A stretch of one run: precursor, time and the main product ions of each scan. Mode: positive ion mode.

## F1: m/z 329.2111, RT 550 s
intense (above 30% of base peak): 329.210
moderate (10-30%): 184.077, 185.077, 224.919, 245.991, 260.928, 275.070, 286.279, 293.946, 327.192

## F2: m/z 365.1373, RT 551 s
intense (above 30% of base peak): 365.138
moderate (10-30%): 121.103, 160.981, 234.017, 238.102, 281.083, 281.992, 282.052, 314.069, 353.169

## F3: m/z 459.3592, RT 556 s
intense (above 30% of base peak): 459.356
moderate (10-30%): 166.089, 338.712, 381.430, 401.250, 419.075, 419.255, 420.161, 424.972, 450.768

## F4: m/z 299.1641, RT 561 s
intense (above 30% of base peak): 299.161
moderate (10-30%): 239.163, 258.283, 275.257
faint (below 10%): 111.114, 133.108, 187.127, 197.112, 239.240, 265.202

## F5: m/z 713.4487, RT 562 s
intense (above 30% of base peak): 713.441
moderate (10-30%): 489.184
faint (below 10%): 200.104, 363.233, 388.878, 424.144, 470.021, 627.112, 649.176, 695.388

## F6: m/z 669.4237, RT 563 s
intense (above 30% of base peak): 669.418
moderate (10-30%): 321.130, 621.066
faint (below 10%): 115.957, 214.125, 271.146, 535.037, 583.176, 589.841, 607.899

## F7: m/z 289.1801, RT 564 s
intense (above 30% of base peak): 289.178
moderate (10-30%): 143.090, 185.094
faint (below 10%): 104.110, 144.087, 155.085, 163.020, 225.113, 233.959, 287.197

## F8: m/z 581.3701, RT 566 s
intense (above 30% of base peak): 581.367
moderate (10-30%): 259.294, 515.302
faint (below 10%): 168.036, 187.151, 236.930, 448.902, 496.815, 499.551, 534.324

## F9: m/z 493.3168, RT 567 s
intense (above 30% of base peak): 493.312
faint (below 10%): 133.016, 171.066, 232.085, 325.026, 369.874, 372.892, 381.197, 429.885, 455.165

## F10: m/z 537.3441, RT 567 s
intense (above 30% of base peak): 537.340
moderate (10-30%): 432.426, 484.779
faint (below 10%): 122.972, 187.138, 207.970, 267.922, 304.858, 331.179, 483.531

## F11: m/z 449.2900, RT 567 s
intense (above 30% of base peak): 449.286
moderate (10-30%): 187.105, 275.906, 364.915, 385.147, 405.416, 428.512, 447.744
faint (below 10%): 142.023, 421.165

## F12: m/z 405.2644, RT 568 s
intense (above 30% of base peak): 405.261
moderate (10-30%): 136.063, 262.870, 273.106, 319.218, 343.215, 369.365, 395.760
faint (below 10%): 279.228, 305.126

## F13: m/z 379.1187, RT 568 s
intense (above 30% of base peak): 105.034, 163.074, 379.115
moderate (10-30%): 164.077, 295.193, 321.168, 334.090, 335.190, 356.205, 376.714

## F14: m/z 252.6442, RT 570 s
intense (above 30% of base peak): 118.921, 136.931, 154.939
moderate (10-30%): 172.954, 190.963, 191.177
faint (below 10%): 158.939, 196.978, 226.231, 245.981

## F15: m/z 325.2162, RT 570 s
intense (above 30% of base peak): 325.214
faint (below 10%): 149.135, 155.085, 165.997, 188.917, 218.960, 227.079, 285.271, 286.319, 302.943

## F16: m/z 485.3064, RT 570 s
intense (above 30% of base peak): 445.269, 461.235
moderate (10-30%): 147.108, 365.304, 427.258, 443.227, 446.272, 463.786, 485.303
faint (below 10%): 146.003

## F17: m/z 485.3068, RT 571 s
intense (above 30% of base peak): 445.267, 461.231
moderate (10-30%): 145.997, 365.302, 427.256, 443.218, 446.271, 463.782, 479.246, 485.305

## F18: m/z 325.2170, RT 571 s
intense (above 30% of base peak): 325.213
faint (below 10%): 133.101, 167.104, 194.877, 198.943, 229.011, 279.960, 282.212, 290.130, 323.198

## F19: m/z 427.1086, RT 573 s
intense (above 30% of base peak): 105.033, 427.105
moderate (10-30%): 160.992, 163.070, 178.997
faint (below 10%): 143.055, 198.015, 246.035, 369.074, 403.658

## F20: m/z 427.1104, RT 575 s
intense (above 30% of base peak): 105.034, 160.990, 163.071, 179.000, 197.016, 215.021, 305.081, 323.078, 381.100, 399.115

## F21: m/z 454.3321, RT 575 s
intense (above 30% of base peak): 411.288, 454.330
moderate (10-30%): 142.028, 304.039, 367.139, 394.084, 410.075, 412.287, 436.317, 443.710

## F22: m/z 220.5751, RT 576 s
intense (above 30% of base peak): 105.033, 160.990, 179.000, 197.013
moderate (10-30%): 161.101, 163.074, 184.005, 192.156, 215.020, 218.071

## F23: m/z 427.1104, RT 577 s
intense (above 30% of base peak): 105.034, 427.108
moderate (10-30%): 144.073, 160.990, 179.000, 197.010, 198.015, 215.022, 346.099, 381.088

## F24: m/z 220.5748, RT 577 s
intense (above 30% of base peak): 105.033, 160.991, 179.002, 197.015, 215.026
moderate (10-30%): 147.984, 156.095, 163.073, 207.115, 209.067

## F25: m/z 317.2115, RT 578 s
intense (above 30% of base peak): 317.208
faint (below 10%): 148.039, 155.080, 161.095, 162.949, 215.107, 274.737, 281.130, 289.910, 293.146

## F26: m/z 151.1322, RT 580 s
intense (above 30% of base peak): 134.096, 135.104
moderate (10-30%): 151.130
faint (below 10%): 93.074, 107.075, 112.005, 119.072, 120.082, 122.086, 136.107

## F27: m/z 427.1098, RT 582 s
intense (above 30% of base peak): 105.032, 197.014, 427.107
moderate (10-30%): 125.097, 160.992, 179.004, 201.167, 362.141, 380.913, 399.113

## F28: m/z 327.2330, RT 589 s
intense (above 30% of base peak): 327.231
moderate (10-30%): 325.212
faint (below 10%): 141.074, 269.226, 280.933, 281.160, 285.282, 303.307, 304.042, 307.201

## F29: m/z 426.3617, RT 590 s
intense (above 30% of base peak): 426.358
moderate (10-30%): 337.204
faint (below 10%): 144.102, 167.003, 295.148, 350.310, 355.215, 367.278, 383.152, 385.234

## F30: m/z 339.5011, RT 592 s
intense (above 30% of base peak): 107.965, 143.012, 247.116, 257.155, 269.220, 291.087, 295.018, 297.215, 309.186, 337.099

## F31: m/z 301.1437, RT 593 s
intense (above 30% of base peak): 301.141
moderate (10-30%): 135.115, 163.107, 204.885, 226.162, 230.176, 260.298, 278.015, 285.222
faint (below 10%): 258.283

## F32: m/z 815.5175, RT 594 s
intense (above 30% of base peak): 815.509
moderate (10-30%): 177.123, 184.071, 211.147, 457.997, 494.064, 508.182, 601.879, 789.092
faint (below 10%): 567.281

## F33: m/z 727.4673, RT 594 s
intense (above 30% of base peak): 197.878, 333.207, 385.288, 462.227, 470.345, 472.246, 563.165, 614.404, 664.749, 725.530

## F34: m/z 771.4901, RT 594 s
intense (above 30% of base peak): 771.483
faint (below 10%): 104.108, 135.000, 217.158, 441.248, 479.361, 526.368, 609.343, 613.205, 706.834

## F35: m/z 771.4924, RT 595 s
intense (above 30% of base peak): 293.101, 334.250, 372.412, 457.286, 466.928, 570.847, 686.380, 727.818, 769.156, 769.741

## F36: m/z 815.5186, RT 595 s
intense (above 30% of base peak): 815.509
faint (below 10%): 184.077, 285.333, 324.173, 372.017, 467.195, 488.836, 648.213, 703.731, 740.008

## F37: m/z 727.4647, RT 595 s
intense (above 30% of base peak): 727.457
faint (below 10%): 137.131, 184.077, 217.079, 259.114, 308.294, 363.282, 589.543, 601.088, 652.659

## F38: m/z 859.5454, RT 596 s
intense (above 30% of base peak): 308.252, 352.227, 392.312, 455.122, 706.685, 706.818, 733.693, 752.391, 759.511, 857.501

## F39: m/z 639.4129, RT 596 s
intense (above 30% of base peak): 639.404
moderate (10-30%): 173.026, 299.679, 323.152, 323.213, 327.228, 333.232, 350.254, 465.141, 493.003

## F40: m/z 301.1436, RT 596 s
intense (above 30% of base peak): 240.099, 282.167, 301.139
moderate (10-30%): 109.105, 124.999, 184.075, 255.196, 275.106, 283.205, 285.220

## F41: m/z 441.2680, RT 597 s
intense (above 30% of base peak): 441.264
moderate (10-30%): 135.002, 198.994, 204.008, 244.890, 293.179, 321.840, 372.159, 375.927, 387.411

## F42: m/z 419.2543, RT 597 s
intense (above 30% of base peak): 419.248
moderate (10-30%): 98.986, 183.090, 185.091, 195.022, 264.014, 366.780, 396.030, 397.897, 407.462

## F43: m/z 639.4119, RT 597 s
intense (above 30% of base peak): 639.406
moderate (10-30%): 150.141, 178.131, 337.105, 343.224, 596.161, 637.380
faint (below 10%): 184.076, 325.212, 336.116

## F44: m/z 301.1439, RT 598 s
intense (above 30% of base peak): 301.142
moderate (10-30%): 149.136, 184.071, 238.920, 240.097, 291.167
faint (below 10%): 91.057, 104.102, 123.115, 178.982

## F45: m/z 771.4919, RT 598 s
intense (above 30% of base peak): 771.484
faint (below 10%): 226.965, 309.165, 383.150, 385.162, 418.954, 586.101, 744.470, 769.216, 769.514

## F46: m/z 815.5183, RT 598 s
intense (above 30% of base peak): 815.514
faint (below 10%): 184.074, 303.089, 304.869, 400.741, 413.923, 601.693, 634.469, 653.407, 811.578

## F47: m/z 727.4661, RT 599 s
intense (above 30% of base peak): 727.458
faint (below 10%): 172.080, 243.103, 372.996, 453.247, 456.809, 463.272, 499.196, 562.245, 589.543

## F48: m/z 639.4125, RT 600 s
intense (above 30% of base peak): 639.408
faint (below 10%): 171.066, 215.083, 248.127, 323.197, 341.216, 342.922, 523.504, 530.325, 553.294

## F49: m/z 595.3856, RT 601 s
intense (above 30% of base peak): 595.381
moderate (10-30%): 327.234, 328.233
faint (below 10%): 146.098, 155.066, 184.150, 215.097, 481.734, 592.396, 593.491

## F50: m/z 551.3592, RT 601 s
intense (above 30% of base peak): 551.356
moderate (10-30%): 327.227, 355.889
faint (below 10%): 372.101, 427.215, 466.254, 479.326, 495.942, 506.685, 519.001

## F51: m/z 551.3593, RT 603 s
intense (above 30% of base peak): 551.353
moderate (10-30%): 327.233
faint (below 10%): 109.062, 127.077, 140.045, 142.057, 259.115, 339.210, 452.765, 522.467

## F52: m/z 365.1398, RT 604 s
intense (above 30% of base peak): 327.230, 365.137
moderate (10-30%): 323.243
faint (below 10%): 107.965, 162.056, 201.079, 239.107, 287.239, 318.863, 323.194

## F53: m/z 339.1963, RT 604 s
intense (above 30% of base peak): 339.192
moderate (10-30%): 135.000, 159.083, 210.971, 227.076, 267.147, 276.206, 313.297, 326.222, 337.102

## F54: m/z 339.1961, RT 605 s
intense (above 30% of base peak): 339.193
moderate (10-30%): 107.965, 112.085, 162.049, 174.945, 246.088, 257.225, 337.104
faint (below 10%): 199.058, 323.850

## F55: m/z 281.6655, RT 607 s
intense (above 30% of base peak): 104.108, 130.026, 136.930, 149.031, 158.039, 184.074, 192.959, 198.965
moderate (10-30%): 147.110, 210.967

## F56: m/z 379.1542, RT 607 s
intense (above 30% of base peak): 379.150
moderate (10-30%): 291.168, 313.146, 321.223, 323.127, 331.397, 339.190, 340.220, 345.651, 356.659

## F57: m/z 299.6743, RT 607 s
intense (above 30% of base peak): 104.107, 184.073, 192.959, 198.970, 199.112, 240.100, 291.168, 299.677
moderate (10-30%): 254.161, 280.080

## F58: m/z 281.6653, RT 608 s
intense (above 30% of base peak): 104.109, 112.014, 112.991, 136.932, 162.943, 167.047, 180.960, 184.072, 216.975, 240.100

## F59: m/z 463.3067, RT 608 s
intense (above 30% of base peak): 463.300
faint (below 10%): 111.038, 127.035, 199.092, 247.109, 337.160, 349.137, 377.203, 433.101, 441.089

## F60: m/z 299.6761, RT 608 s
intense (above 30% of base peak): 282.166, 291.169, 299.674
moderate (10-30%): 124.999, 132.051, 162.947, 184.075, 228.975, 265.255, 272.767

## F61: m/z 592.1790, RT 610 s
intense (above 30% of base peak): 131.004, 267.023, 267.065, 277.200, 282.169, 370.268, 453.887, 471.839, 510.090, 592.178

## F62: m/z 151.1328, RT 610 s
intense (above 30% of base peak): 135.104
moderate (10-30%): 134.096, 136.107, 151.132
faint (below 10%): 107.075, 120.082, 121.088, 134.120, 137.114, 148.113

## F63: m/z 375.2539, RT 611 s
intense (above 30% of base peak): 375.249
moderate (10-30%): 234.946, 249.116, 311.040
faint (below 10%): 146.997, 166.127, 172.124, 256.925, 326.193, 373.242

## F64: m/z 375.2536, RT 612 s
intense (above 30% of base peak): 375.249
moderate (10-30%): 260.899, 291.168, 327.665
faint (below 10%): 263.959, 299.124, 301.186, 307.017, 340.189, 343.722

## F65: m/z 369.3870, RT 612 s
intense (above 30% of base peak): 324.328, 369.382
moderate (10-30%): 134.997, 270.933, 278.982, 325.327, 326.324, 327.231, 328.151, 339.000

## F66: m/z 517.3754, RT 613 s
intense (above 30% of base peak): 517.368
moderate (10-30%): 173.086, 272.840, 295.863, 316.986, 438.827, 445.183
faint (below 10%): 184.071, 246.116, 288.925

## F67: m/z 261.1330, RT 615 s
intense (above 30% of base peak): 96.940, 128.032, 136.991, 173.023, 179.027, 187.070, 195.061, 218.925, 222.102, 259.290

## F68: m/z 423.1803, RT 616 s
intense (above 30% of base peak): 423.175
moderate (10-30%): 164.143, 213.959, 267.176, 335.332, 338.250, 348.279, 397.215, 397.786, 421.282

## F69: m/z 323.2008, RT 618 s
intense (above 30% of base peak): 189.171, 198.010, 245.186, 260.080, 268.110, 283.876, 285.281, 291.162, 303.233, 305.257

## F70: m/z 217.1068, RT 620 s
intense (above 30% of base peak): 217.106
moderate (10-30%): 131.002, 192.139
faint (below 10%): 113.964, 174.090, 181.108, 194.125, 196.093, 201.091, 214.900

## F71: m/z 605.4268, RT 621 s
intense (above 30% of base peak): 267.189, 299.941, 301.141, 303.678, 308.217, 309.995, 327.230, 328.235, 425.875, 516.814

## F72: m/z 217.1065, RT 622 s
intense (above 30% of base peak): 217.105
moderate (10-30%): 128.987, 134.942, 137.994, 141.062, 162.140, 174.987
faint (below 10%): 133.032, 192.973, 203.145

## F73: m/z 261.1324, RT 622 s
intense (above 30% of base peak): 261.130
moderate (10-30%): 131.912, 165.075, 186.018, 192.943, 204.150, 247.160, 255.148
faint (below 10%): 195.019, 198.969

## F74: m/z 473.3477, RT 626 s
intense (above 30% of base peak): 158.968, 473.343
moderate (10-30%): 145.896, 173.008, 267.218, 327.225, 343.988, 355.206, 418.417, 448.203

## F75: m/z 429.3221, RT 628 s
intense (above 30% of base peak): 429.318
moderate (10-30%): 132.984, 160.923, 266.146, 309.088, 332.221, 342.211, 367.959, 390.213, 407.210

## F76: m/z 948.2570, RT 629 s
intense (above 30% of base peak): 327.229
moderate (10-30%): 325.209, 328.231, 644.009
faint (below 10%): 323.197, 324.196, 325.374, 329.240, 551.495, 759.708

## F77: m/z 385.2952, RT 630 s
intense (above 30% of base peak): 327.228, 385.291
moderate (10-30%): 112.923, 188.917, 198.923, 242.074, 327.928, 328.231, 343.228, 383.309

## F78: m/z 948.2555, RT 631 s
intense (above 30% of base peak): 327.228
moderate (10-30%): 325.215, 326.217, 328.234, 329.212, 644.006, 645.013
faint (below 10%): 387.838, 859.760, 946.033

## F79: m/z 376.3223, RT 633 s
intense (above 30% of base peak): 185.969, 239.957, 250.950, 276.263, 292.927, 306.142, 332.662, 333.952, 358.288, 359.335

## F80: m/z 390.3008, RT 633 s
intense (above 30% of base peak): 390.296
moderate (10-30%): 121.026, 162.957, 247.942, 308.067, 327.200, 330.995, 339.998, 361.263, 380.270

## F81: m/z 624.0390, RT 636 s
intense (above 30% of base peak): 622.029
moderate (10-30%): 540.005
faint (below 10%): 289.946, 393.970, 413.975, 455.987, 475.996, 477.989, 558.015, 624.034

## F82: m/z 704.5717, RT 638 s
intense (above 30% of base peak): 184.074
moderate (10-30%): 239.230, 323.238, 351.268, 376.328, 391.295, 601.776, 644.013, 645.018, 701.585

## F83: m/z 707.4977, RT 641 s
intense (above 30% of base peak): 707.490
moderate (10-30%): 184.074, 365.139, 515.512, 563.536, 705.992
faint (below 10%): 184.882, 244.134, 386.441, 449.007

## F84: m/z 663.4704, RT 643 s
intense (above 30% of base peak): 663.461
moderate (10-30%): 327.235, 361.231, 365.133, 548.442
faint (below 10%): 299.148, 338.891, 357.233, 437.889, 659.971

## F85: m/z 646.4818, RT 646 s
intense (above 30% of base peak): 327.231, 644.005
moderate (10-30%): 184.071, 329.244, 338.214, 339.199, 341.199, 376.266, 380.207, 596.554

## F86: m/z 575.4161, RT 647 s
intense (above 30% of base peak): 575.412
moderate (10-30%): 284.893, 294.872, 329.241, 539.410, 564.867
faint (below 10%): 232.179, 470.043, 497.081, 573.308

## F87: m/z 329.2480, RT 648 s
intense (above 30% of base peak): 327.230, 329.243
faint (below 10%): 191.932, 261.099, 271.239, 282.195, 287.324, 289.141, 303.963, 313.248

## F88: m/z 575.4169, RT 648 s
intense (above 30% of base peak): 575.411
moderate (10-30%): 184.079, 277.104, 532.904, 543.397
faint (below 10%): 344.793, 410.146, 498.844, 539.470, 555.034

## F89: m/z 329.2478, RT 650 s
intense (above 30% of base peak): 327.229, 329.244
faint (below 10%): 147.118, 182.060, 184.904, 197.195, 265.912, 269.232, 286.310, 327.351

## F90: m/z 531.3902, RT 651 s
intense (above 30% of base peak): 531.384
moderate (10-30%): 259.141
faint (below 10%): 229.108, 243.944, 282.279, 376.324, 380.214, 411.909, 481.044, 529.853

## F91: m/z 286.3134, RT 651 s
intense (above 30% of base peak): 286.310
faint (below 10%): 135.118, 159.126, 185.131, 188.171, 211.147, 213.166, 223.117, 269.227, 271.241

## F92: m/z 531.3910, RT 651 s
intense (above 30% of base peak): 531.384
faint (below 10%): 136.935, 232.931, 284.856, 329.234, 338.184, 349.184, 372.274, 376.278, 496.890

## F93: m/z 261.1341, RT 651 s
intense (above 30% of base peak): 261.130
moderate (10-30%): 121.098, 143.085, 150.053, 155.080, 173.060, 179.107, 208.139, 220.934, 230.907

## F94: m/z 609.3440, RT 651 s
intense (above 30% of base peak): 609.337
moderate (10-30%): 104.106, 155.134, 184.068, 339.213, 349.015, 394.838, 433.262, 481.878, 520.835

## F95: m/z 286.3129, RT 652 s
intense (above 30% of base peak): 286.310
faint (below 10%): 107.083, 155.087, 173.996, 174.148, 187.149, 203.142, 231.200, 268.298, 284.330

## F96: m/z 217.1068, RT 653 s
intense (above 30% of base peak): 217.104
moderate (10-30%): 92.903, 187.121
faint (below 10%): 95.048, 104.983, 135.011

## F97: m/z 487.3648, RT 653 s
intense (above 30% of base peak): 487.360
moderate (10-30%): 147.118, 360.813, 427.845, 461.188
faint (below 10%): 313.202, 338.052, 364.258, 440.893, 465.660

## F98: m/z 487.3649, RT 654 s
intense (above 30% of base peak): 487.360
moderate (10-30%): 152.929, 154.041, 158.106, 209.125, 332.985, 406.406, 449.025
faint (below 10%): 224.045, 270.973

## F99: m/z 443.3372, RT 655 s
intense (above 30% of base peak): 443.333
moderate (10-30%): 332.223, 420.504
faint (below 10%): 201.961, 323.797, 358.176, 360.900, 395.982, 424.324, 425.317

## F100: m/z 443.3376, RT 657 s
intense (above 30% of base peak): 443.334
moderate (10-30%): 174.070, 182.084, 303.092, 317.216, 353.016, 392.899, 401.229, 413.215, 422.248

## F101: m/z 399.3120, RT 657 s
intense (above 30% of base peak): 399.308
moderate (10-30%): 117.963, 184.050, 237.989, 304.911, 341.201, 349.986, 359.163, 359.227, 367.005

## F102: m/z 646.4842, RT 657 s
intense (above 30% of base peak): 644.016
moderate (10-30%): 327.233, 329.250, 341.213, 495.503
faint (below 10%): 328.927, 343.221, 493.777, 644.500, 646.485

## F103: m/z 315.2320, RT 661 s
intense (above 30% of base peak): 315.230
moderate (10-30%): 265.098
faint (below 10%): 163.074, 202.898, 203.911, 245.224, 273.202, 292.903, 295.220, 304.688

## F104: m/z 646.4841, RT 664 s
intense (above 30% of base peak): 644.011
moderate (10-30%): 189.013, 210.059, 298.251, 305.150, 322.218, 329.252, 401.119, 580.862, 642.904

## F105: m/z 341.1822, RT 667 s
intense (above 30% of base peak): 341.178
moderate (10-30%): 110.974, 169.995, 181.125, 183.036, 219.207, 224.072, 255.142, 283.323, 318.231

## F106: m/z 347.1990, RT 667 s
intense (above 30% of base peak): 347.195
moderate (10-30%): 119.083, 151.110, 161.130, 232.100, 283.152, 309.209, 327.269, 345.217, 345.242

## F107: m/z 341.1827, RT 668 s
intense (above 30% of base peak): 97.967, 143.086, 147.048, 161.133, 165.019, 168.039, 169.031, 267.098, 305.133, 339.228

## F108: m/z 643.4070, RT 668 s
intense (above 30% of base peak): 341.181
moderate (10-30%): 342.182
faint (below 10%): 153.017, 255.034, 285.145, 337.120, 341.240, 359.192, 382.146, 492.208

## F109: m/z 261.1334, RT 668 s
intense (above 30% of base peak): 261.132
moderate (10-30%): 128.989, 141.069, 144.094, 243.174, 248.994
faint (below 10%): 149.009, 181.923, 234.944, 259.186

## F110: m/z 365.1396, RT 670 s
intense (above 30% of base peak): 317.177, 365.134
moderate (10-30%): 184.034, 244.134, 292.893, 318.186, 323.195, 324.205, 335.187, 341.700

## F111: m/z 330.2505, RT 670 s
intense (above 30% of base peak): 95.087, 131.085, 168.096, 178.980, 213.165, 264.091, 271.241, 283.219, 317.180, 330.247

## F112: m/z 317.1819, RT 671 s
intense (above 30% of base peak): 317.178
moderate (10-30%): 209.089
faint (below 10%): 151.150, 168.099, 189.040, 222.098, 279.125, 315.100, 315.225, 315.347

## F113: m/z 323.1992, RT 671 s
intense (above 30% of base peak): 323.196
moderate (10-30%): 321.176, 321.240
faint (below 10%): 155.107, 198.999, 199.151, 201.158, 221.085, 229.102, 317.173

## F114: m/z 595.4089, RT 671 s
intense (above 30% of base peak): 317.178, 318.183, 335.190
moderate (10-30%): 336.191
faint (below 10%): 133.027, 301.204, 302.206, 319.174, 337.217, 459.186

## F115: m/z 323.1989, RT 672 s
intense (above 30% of base peak): 323.198
moderate (10-30%): 270.151, 298.055, 301.172, 303.231, 303.692, 317.181, 321.248
faint (below 10%): 307.265, 313.674

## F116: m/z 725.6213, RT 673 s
intense (above 30% of base peak): 374.302, 375.304
moderate (10-30%): 376.303
faint (below 10%): 128.955, 317.176, 513.408, 542.462, 586.521, 589.559, 629.122

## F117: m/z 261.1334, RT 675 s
intense (above 30% of base peak): 261.132
moderate (10-30%): 163.911, 164.990, 177.163
faint (below 10%): 130.992, 131.068, 134.942, 184.885, 205.198, 237.120

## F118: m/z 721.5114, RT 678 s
intense (above 30% of base peak): 184.074, 721.509
moderate (10-30%): 132.991, 135.002, 399.288, 494.908, 507.307, 542.868, 573.327, 625.493

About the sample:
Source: Veillonella oral taxon 158
Acquired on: maXis
Preparation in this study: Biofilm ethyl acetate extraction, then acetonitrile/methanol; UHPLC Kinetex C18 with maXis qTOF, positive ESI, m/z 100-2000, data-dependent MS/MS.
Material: biofilm extract
Project: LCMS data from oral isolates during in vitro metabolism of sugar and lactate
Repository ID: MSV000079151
